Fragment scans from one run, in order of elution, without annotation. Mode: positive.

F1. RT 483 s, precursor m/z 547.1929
Product m/z: 220.9281 232.9070 233.0799 235.0974 244.1231 294.8752 302.8670 337.1049 338.1075 349.9123 365.1389 478.1842 529.4253 530.2211
norm. int.: 6 8 17 5 5 5 8 100 20 5 8 5 4 5

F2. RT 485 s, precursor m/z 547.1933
Product m/z: 164.9241 178.1168 205.1020 233.0843 235.1238 273.1340 274.8848 295.0708 298.8832 308.8586 318.8525 319.2265 319.2686 336.1300 337.1034 338.1037 349.7978 357.0309 449.0531
norm. int.: 5 9 5 14 5 5 5 6 4 5 6 4 5 5 100 30 5 7 5

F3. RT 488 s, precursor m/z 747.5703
Product m/z: 90.9802 117.0911 184.0730 263.2503 284.8607 308.2934 310.2779 316.9681 320.8488 329.2164 363.2770 365.1331 366.1448 374.9991 385.2764 390.2855 429.8555 441.2261 452.7999 495.9724 504.3407 544.7828 550.4713 603.5280 604.5290 605.5482 606.5605 688.6449
norm. int.: 11 7 100 8 6 11 6 8 9 6 6 8 6 6 6 7 6 7 7 6 6 6 7 11 8 21 9 7

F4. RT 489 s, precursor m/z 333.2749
Product m/z: 105.0331 106.0370 149.0583 150.0633
norm. int.: 64 14 100 16

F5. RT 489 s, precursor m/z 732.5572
Product m/z: 81.0689 125.0318 132.9894 180.8935 184.0733 186.0749 220.9426 233.9854 253.1576 301.1420 326.2010 330.9140 338.1068 339.2911 365.1395 368.3209 373.0540 405.1052 421.8464 444.8273 469.1277 502.7171 524.1557 528.9170 550.7314 591.5482 620.5639 717.5695
norm. int.: 10 9 12 6 100 7 9 11 6 6 6 6 12 13 12 7 7 9 6 6 10 11 6 6 6 11 8 8

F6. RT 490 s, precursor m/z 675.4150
Product m/z: 337.1032 365.1347 366.1375
norm. int.: 33 100 11

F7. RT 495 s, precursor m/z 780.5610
Product m/z: 146.9833 147.9845 184.0714 207.9916 216.9461 223.0946 290.8334 293.1267 299.0832 301.2054 305.0443 337.1078 338.8850 352.8358 385.2715 392.2898 450.3289 481.1800 494.8582 540.0554 584.4036 592.5436 598.4877 633.7436 639.5743 640.9432 662.5863 680.8379
norm. int.: 10 9 100 13 7 8 12 7 7 7 6 14 9 7 8 6 6 7 6 7 6 10 14 8 7 6 8 7

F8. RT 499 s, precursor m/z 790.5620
Product m/z: 179.9834 184.0720 185.0791 186.0770 243.2153 267.2604 277.2141 340.9039 341.3025 377.2037 445.2415 476.7543 504.3504 560.6940 603.5320 604.5562 605.5420 606.5483 643.7749 736.5123 786.5956 787.5919
norm. int.: 4 100 7 5 5 6 6 5 6 5 6 6 5 6 12 10 20 18 5 4 8 5

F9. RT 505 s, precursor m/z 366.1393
Product m/z: 105.0328 111.0821 129.0905 140.9963 152.1095 161.0558 161.1308 163.0780 164.9210 199.1519 202.1430 209.1584 210.0809 215.0227 222.9099 226.0217 231.0726 243.1005 244.1011 245.0677 292.1376 300.9899 306.8542 311.1550 338.1798 340.1077 351.0989 366.1385
norm. int.: 49 8 10 7 11 8 9 10 60 6 9 7 7 6 7 8 7 15 9 6 7 7 14 9 8 8 8 100

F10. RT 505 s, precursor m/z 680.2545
Product m/z: 337.1029 338.1057 365.1347 366.1389
norm. int.: 44 11 100 21

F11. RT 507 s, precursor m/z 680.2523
Product m/z: 337.1031 338.1071 365.1343 366.1394 367.1376
norm. int.: 43 9 100 25 5

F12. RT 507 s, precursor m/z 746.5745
Product m/z: 109.0984 125.0013 135.1200 175.1347 176.9912 180.9945 184.0710 185.0741 226.9492 247.1172 247.2381 253.1887 265.2525 302.8655 311.3019 337.0985 339.2833 363.9133 404.8109 405.3005 482.8612 578.5271 583.4158 603.5479 604.5339 605.5594 621.8132 744.4828
norm. int.: 9 9 7 10 6 11 100 14 10 9 8 8 14 8 6 14 9 6 7 8 6 8 10 11 13 11 6 9

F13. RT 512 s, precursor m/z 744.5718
Product m/z: 58.9198 82.9862 95.0849 142.1750 156.0216 184.0723 184.1204 195.0033 206.8967 216.9211 231.1578 296.9114 306.8644 324.8551 333.2722 337.1032 339.2955 345.2357 351.2613 401.2401 427.2485 428.7925 503.2034 560.7471 603.5335 604.5598 605.5515 607.5485
norm. int.: 5 5 6 6 6 100 11 6 6 5 5 6 7 6 6 5 11 6 6 5 9 7 8 7 25 6 12 7

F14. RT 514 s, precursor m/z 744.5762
Product m/z: 135.0079 164.0082 183.0944 184.0735 185.0801 189.0814 215.1659 265.2523 267.2677 282.8282 306.8585 342.3026 359.2583 365.1287 366.1378 397.3853 429.2627 480.3352 480.7137 483.7703 551.4915 560.4897 562.5038 601.5269 603.5310 604.5996 605.5480 695.4741
norm. int.: 8 8 6 100 9 6 4 5 5 5 10 4 6 8 5 4 8 5 6 5 4 5 5 4 22 5 19 4

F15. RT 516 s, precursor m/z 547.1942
Product m/z: 184.0372 216.9181 224.8677 230.0960 233.0809 234.0816 251.1252 258.9807 269.8792 298.3478 320.8705 336.9091 337.1026 338.1038 339.1155 366.1302 394.8711 405.7415 405.7819 407.0276 492.5563 530.2904 545.3323
norm. int.: 6 5 5 7 12 11 5 5 4 5 7 5 100 10 7 5 4 5 5 6 10 5 5

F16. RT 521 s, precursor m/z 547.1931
Product m/z: 133.0993 158.9677 160.0113 233.0817 235.0907 286.0749 306.8548 335.2130 337.1051 338.0741 338.1075 339.1092 342.0552 354.8304 365.1312 376.7610 415.1269 431.0474 433.0103 487.3185
norm. int.: 5 8 6 30 5 7 7 5 100 7 26 15 5 8 8 7 7 6 5 5

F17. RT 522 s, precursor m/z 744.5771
Product m/z: 104.1045 119.0800 121.1019 145.0992 161.1593 175.1192 183.1827 184.0389 184.0722 184.1036 221.1437 263.2301 293.8574 310.2938 332.8992 338.1031 362.7650 365.1329 403.2510 404.8204 603.5326 604.5394 605.5590 624.8926 679.4648 722.8166
norm. int.: 5 4 5 5 4 4 4 5 100 5 4 4 5 4 5 9 5 5 4 5 29 5 13 7 5 4

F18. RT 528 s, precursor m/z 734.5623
Product m/z: 126.1023 164.0094 164.9270 184.0709 185.0759 200.8575 209.1099 216.9302 217.1237 280.8382 284.9100 336.1205 338.8884 339.8556 342.2946 350.8130 358.7727 409.1434 420.9092 421.2239 441.3987 452.3677 530.9643 549.4725 587.0439 636.5759 636.8341 660.6235
norm. int.: 7 8 6 100 12 6 5 10 6 11 8 5 7 5 6 8 7 6 5 13 5 7 7 7 5 14 5 9

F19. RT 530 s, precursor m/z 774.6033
Product m/z: 95.0840 109.0999 131.0890 158.9636 183.1710 184.0726 193.1930 195.0097 222.8763 278.9447 306.8606 313.2633 328.8167 334.9434 337.1010 354.1776 426.0821 456.3539 506.7112 518.3359 591.5303 592.5344 601.5316 698.6957 704.4694 770.5601 772.6063 774.6049
norm. int.: 15 7 6 7 6 100 10 6 7 6 8 6 6 6 5 9 8 7 8 7 7 13 6 6 7 6 7 10

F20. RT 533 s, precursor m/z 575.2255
Product m/z: 91.0120 140.9089 224.8834 259.1123 261.1082 262.0893 277.8824 280.8397 337.1022 338.1042 339.0310 365.1326 366.1442 392.9156 404.9776 491.0330 509.3576 573.4069
norm. int.: 5 7 5 5 17 5 5 5 57 25 4 100 14 4 5 7 4 7

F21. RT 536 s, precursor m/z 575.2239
Product m/z: 204.1540 206.1472 233.0758 234.0802 261.1126 262.1162 263.1297 280.8370 302.8797 316.8906 322.9076 326.8119 337.1060 338.1123 339.1006 365.1367 365.7418 366.1407 370.9620 389.2459 433.1960 506.1143 573.3818
norm. int.: 6 6 18 8 25 7 7 8 6 6 5 6 100 16 11 59 7 19 5 6 5 6 8

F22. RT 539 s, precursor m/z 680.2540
Product m/z: 337.1036 338.1071 365.1352 366.1397
norm. int.: 44 10 100 19

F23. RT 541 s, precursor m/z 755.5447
Product m/z: 117.0933 158.1295 184.0743 207.9796 216.1814 233.0775 233.1730 235.1284 263.2325 337.1100 349.2504 361.2844 362.2768 363.2736 364.2711 389.3060 392.3358 393.9534 406.7731 407.2997 420.8868 481.9213 563.8689 572.4834 604.4107 613.5568 638.1650 676.9926
norm. int.: 5 5 100 6 6 5 7 5 5 9 5 8 7 5 6 5 7 5 4 4 5 6 10 5 5 5 6 5

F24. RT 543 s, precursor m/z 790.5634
Product m/z: 81.0590 184.0736 184.1063 185.0739 198.8626 337.1025 365.1382 604.5264 605.5511 606.5544 787.6008
norm. int.: 5 100 5 8 4 5 5 5 11 11 4

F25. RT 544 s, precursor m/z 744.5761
Product m/z: 135.1164 184.0722 185.0747 186.0726 195.0016 245.2266 316.9162 337.2711 430.8991 431.8509 443.3911 448.7737 561.4893 603.5283 604.5293 605.4864 605.5466 606.5531 727.5580 742.5718
norm. int.: 11 100 10 6 5 4 4 5 4 4 4 4 4 15 15 5 16 5 5 8

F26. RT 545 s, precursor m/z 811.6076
Product m/z: 120.9671 124.9999 161.0358 166.9180 184.0725 191.0174 202.1671 208.0025 247.1252 339.2862 393.3585 420.8784 499.7352 534.7263 540.8132 553.8081 603.5432 610.5814 624.4941 627.5298 628.5333 630.5490 693.6774 709.0014 755.4792 755.6339 794.5988 808.5638
norm. int.: 6 12 8 5 100 11 5 10 7 7 9 5 6 8 5 5 6 7 10 17 6 6 6 8 6 6 5 7

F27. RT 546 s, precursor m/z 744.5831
Product m/z: 116.9672 124.9977 184.0733 184.1223 185.0716 196.1036 205.2026 213.9272 247.2383 270.9683 276.0797 330.9375 337.2668 339.2866 362.9207 366.1358 368.8839 395.0744 396.3718 561.4925 601.5451 603.5355 604.5381 605.5405 606.5522 655.7529 730.0377 744.5906
norm. int.: 4 6 100 4 6 6 6 4 6 5 6 4 5 5 5 5 5 4 5 7 5 34 7 21 5 6 5 8

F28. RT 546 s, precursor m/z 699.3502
Product m/z: 111.0806 124.9982 135.1166 169.1571 177.1578 184.0710 263.2350 273.2775 337.1033 337.2724 338.1082 339.1057 339.2915 354.2268 364.2623 654.4526 680.6478
norm. int.: 4 4 5 5 8 44 4 5 100 5 19 5 10 4 6 4 4

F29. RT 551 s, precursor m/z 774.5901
Product m/z: 119.0869 184.0757 187.9932 197.0051 200.0284 219.1819 226.9499 231.1272 233.2237 240.8873 314.8590 337.1099 364.3817 380.3267 385.2823 387.2957 395.2843 398.3547 405.9764 459.1125 589.5081 591.5418 593.5325 633.5212 634.4541 642.8487 727.4104 771.5222
norm. int.: 14 100 10 6 7 9 6 7 7 7 9 17 9 7 9 9 8 7 6 6 10 7 7 8 7 8 7 9

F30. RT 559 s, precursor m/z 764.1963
Product m/z: 127.0636 168.0063 175.1328 184.0712 186.1255 215.1486 233.1783 273.2071 291.2154 337.1047 365.1325 418.7872 438.2818 446.2382 525.8224 545.3588 563.3907 577.5175 578.5071 621.4392 635.9898 670.9557 708.4830 737.5109 760.5754 761.5926 762.4759 762.5423
norm. int.: 7 8 13 100 9 9 11 8 10 14 16 8 10 8 8 10 9 45 8 9 8 8 8 14 15 39 8 9

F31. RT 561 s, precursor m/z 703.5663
Product m/z: 107.0803 115.0797 125.0036 137.1354 147.1217 163.0742 175.1497 184.0736 185.0813 226.9449 268.2602 337.1020 337.2688 338.0988 339.2898 340.2874 364.2594 365.1343 378.9084 386.7707 410.8631 563.5041 564.5338
norm. int.: 5 4 4 4 4 5 4 71 4 7 6 21 13 9 20 22 9 100 4 6 5 7 11

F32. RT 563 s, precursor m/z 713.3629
Product m/z: 95.0894 97.0661 191.1917 222.8856 239.2308 263.2348 267.0744 282.2671 284.8980 333.1756 337.1060 338.1048 339.2834 346.2543 365.1480 368.1394 378.2709 390.8099 535.0427 575.4955 576.5378 577.5234 577.6581 658.5756
norm. int.: 6 7 6 6 11 4 5 5 6 5 100 11 10 6 8 7 6 6 6 11 6 5 4 6

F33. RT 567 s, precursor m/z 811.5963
Product m/z: 128.9604 146.9791 184.0732 209.0123 215.1596 216.9242 317.2227 337.0985 369.1935 370.2356 420.9732 474.3724 512.3796 551.3771 605.5070 605.5560 627.5263 628.5280 631.5011 631.6674 633.9848 637.5803 717.5752 732.6785 746.4969 751.6198 808.5624 809.5711
norm. int.: 11 13 100 15 7 7 6 12 8 7 8 7 7 6 7 13 17 13 7 7 7 6 9 9 12 7 10 14

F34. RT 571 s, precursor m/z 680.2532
Product m/z: 337.1038 338.1078 365.1345 366.1395
norm. int.: 46 8 100 19

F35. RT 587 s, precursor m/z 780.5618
Product m/z: 115.0781 117.0898 137.1054 157.1217 175.1336 184.0738 215.1628 233.1745 244.1703 263.1544 274.1940 291.2101 337.1086 355.2613 389.2528 389.3085 407.3065 421.8407 437.3322 438.2811 447.2904 505.3377 612.9271 617.4594 723.4834 724.4756 778.5264 780.5505
norm. int.: 9 19 9 23 14 100 10 17 9 8 7 8 9 9 11 11 8 10 9 7 7 8 7 9 11 10 9 17

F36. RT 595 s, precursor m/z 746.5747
Product m/z: 158.9768 184.0747 186.1045 195.1504 211.1637 257.2034 261.1195 285.2435 311.2964 320.9633 321.9171 334.2438 336.0271 336.9193 344.1062 351.2152 360.8391 394.7797 397.3824 398.3903 428.3017 447.9254 546.8976 603.5286 604.5388 605.5681 618.4348 744.5853
norm. int.: 6 100 6 7 7 6 7 7 12 7 7 7 7 6 6 18 6 7 17 13 6 6 6 23 20 6 6 12

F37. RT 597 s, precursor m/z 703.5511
Product m/z: 124.0915 137.1285 151.1524 163.0755 184.0759 233.1702 311.2510 337.1094 337.2704 339.2862 340.2908 364.2560 365.1350 366.1338 421.3075 422.3026 560.5364 562.5086
norm. int.: 5 5 6 12 6 4 6 4 6 31 8 5 100 11 5 4 5 6

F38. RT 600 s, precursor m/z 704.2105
Product m/z: 184.0732 223.0620 225.0409 285.0057 299.0598 300.0626 301.0541 311.2943 339.2878 341.0199 355.0686 356.0696 357.0679 359.0248 360.0266 361.0283 365.1346 366.1366 371.0999 372.0975 421.3043 429.0869 430.1068
norm. int.: 10 12 4 8 12 4 4 10 14 5 22 8 12 11 7 6 100 14 8 8 5 6 5

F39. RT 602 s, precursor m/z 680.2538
Product m/z: 337.1031 338.1079 365.1346 366.1359 367.1408
norm. int.: 57 9 100 27 4

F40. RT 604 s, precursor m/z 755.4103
Product m/z: 184.0734 217.1898 218.9171 334.2516 337.1032 338.1059 397.3783 412.1541 430.2748 436.7701 441.2963 445.2289 468.1961 571.4655 752.5419 753.6268 753.7828
norm. int.: 19 6 5 5 100 13 4 4 4 4 5 21 5 6 6 10 4

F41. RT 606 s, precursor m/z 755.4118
Product m/z: 117.0886 146.9790 175.1423 177.1627 184.0712 193.1904 211.1283 226.9522 337.1039 338.1082 361.2740 389.1793 413.1740 441.3066 445.2223 467.8031 497.3594 565.5277 621.4391 753.6170
norm. int.: 5 8 5 5 34 5 5 6 100 41 5 5 4 4 7 5 5 4 4 10

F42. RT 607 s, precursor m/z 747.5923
Product m/z: 108.0857 117.0909 143.0914 184.0721 185.0655 203.0594 226.9543 233.0154 267.2595 268.8335 311.2905 327.0539 337.1009 337.2738 340.3290 352.2185 352.7945 463.3576 517.2740 603.5351 604.5413 605.5500 611.9327 646.5374 678.5903 679.5646 745.5839 747.5848
norm. int.: 6 7 8 100 11 6 6 6 7 7 38 6 13 7 7 7 9 9 7 24 14 8 6 6 18 7 16 13

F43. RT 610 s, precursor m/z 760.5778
Product m/z: 87.0406 104.1107 127.1113 155.0047 157.1197 161.1332 184.0719 184.1178 189.1681 241.1524 256.8199 280.9200 317.2102 331.2024 337.1016 343.7726 352.8014 367.3342 419.0185 423.3100 428.3231 445.2267 446.3954 447.3254 449.2107 525.3468 619.6095 757.6014
norm. int.: 6 7 8 9 6 6 100 10 9 9 10 6 6 7 10 7 8 6 9 7 8 32 8 17 9 9 9 11

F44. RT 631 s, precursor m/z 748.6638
Product m/z: 184.0709 184.8909 185.0746 195.1230 203.1761 215.1680 226.9483 242.9205 245.2180 291.0451 311.2942 312.2981 337.1053 351.2158 352.2125 365.1332 379.0041 403.3320 463.3473 465.3723 526.0616 604.5524 605.5406 678.5971 679.5997 680.6133 745.5723 746.5679
norm. int.: 17 8 6 6 7 6 14 6 8 7 100 13 15 11 6 7 6 6 7 10 6 7 11 27 17 10 10 10

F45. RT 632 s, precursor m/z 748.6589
Product m/z: 117.0707 140.1155 175.1221 184.0746 211.1362 213.1597 226.9487 243.9418 266.2721 274.8856 305.9716 311.2908 312.2942 337.2430 343.2411 420.7956 437.2911 465.3635 466.3570 546.8336 604.5212 678.5908 679.5914 680.6064 745.5597 745.6066 746.4037 746.8350
norm. int.: 7 6 6 21 7 6 16 8 6 8 7 100 23 6 7 6 10 7 6 6 8 37 13 6 6 12 6 7

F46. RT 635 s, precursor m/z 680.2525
Product m/z: 337.1018 338.1070 365.1336 366.1375
norm. int.: 49 8 100 25

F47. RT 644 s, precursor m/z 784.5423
Product m/z: 117.0902 157.1244 175.1317 176.1358 184.0723 186.1222 215.1614 233.1750 267.1750 273.1836 337.0980 409.2753 438.2906 445.2252 447.2946 467.3107 496.3284 505.3311 525.3470 525.8498 563.3828 564.3753 583.8944 612.4226 622.4297 680.4641 737.5081 784.5369
norm. int.: 77 51 100 51 43 47 36 94 46 62 57 52 37 37 90 55 39 60 38 42 40 50 37 39 41 53 62 50

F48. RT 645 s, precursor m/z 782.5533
Product m/z: 115.0746 117.0927 157.1195 158.1252 175.1337 186.1221 215.1477 233.1732 273.1821 291.2167 302.2039 349.2632 371.2450 389.2482 409.2570 447.2865 456.8330 496.3251 496.8278 505.3390 525.8474 563.3675 583.3898 621.4193 622.4199 680.4573 737.5024 780.6182
norm. int.: 33 47 63 18 100 48 53 98 21 51 19 18 21 26 20 32 20 30 21 20 19 25 25 35 25 30 40 22

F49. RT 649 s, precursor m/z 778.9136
Product m/z: 115.0746 117.0901 157.1200 175.1333 186.1261 206.1387 215.1579 226.9534 233.1754 234.1803 251.1834 273.1779 291.2151 355.0741 380.2428 383.2648 389.2497 407.2951 409.2650 438.2881 447.2961 505.3288 541.3920 563.3706 583.3929 621.4255 679.4694 737.5059
norm. int.: 26 44 19 100 26 12 15 14 59 12 17 13 33 14 26 14 28 13 22 18 16 17 15 25 13 22 31 26

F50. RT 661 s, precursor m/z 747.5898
Product m/z: 91.0567 125.0983 157.1412 158.0995 184.0713 185.0790 191.1716 226.9464 276.8765 310.2786 311.2938 312.2981 313.2973 327.2501 335.1822 353.2312 365.1307 397.3877 404.2386 429.3676 437.2975 463.3466 555.3824 603.5202 699.3869 700.5410 745.5920 747.5961
norm. int.: 10 8 9 11 22 17 7 15 7 7 100 20 8 10 7 13 14 13 7 10 8 11 7 10 8 7 22 43

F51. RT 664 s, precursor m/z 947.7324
Product m/z: 107.0884 118.0919 133.1017 165.0855 178.1124 266.1131 294.2185 318.0919 336.1190 337.1020 338.0943 339.1015 378.8951 398.9104 401.2857 420.2601 420.3193 429.3226 472.9160 496.2994 517.4153 538.7092 703.4837 707.5674 729.5964 944.7255 945.7301 947.7338
norm. int.: 8 10 8 7 9 7 10 8 9 100 10 8 8 12 9 8 9 7 8 7 9 7 8 9 9 12 13 29

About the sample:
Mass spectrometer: maXis
Study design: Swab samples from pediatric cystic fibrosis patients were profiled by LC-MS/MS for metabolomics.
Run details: method: maXis LC-MS/MS; run type: pooled QC
Title: Pediatric CF samples
Tags: Cystic fibrosis, pediatric
Accession: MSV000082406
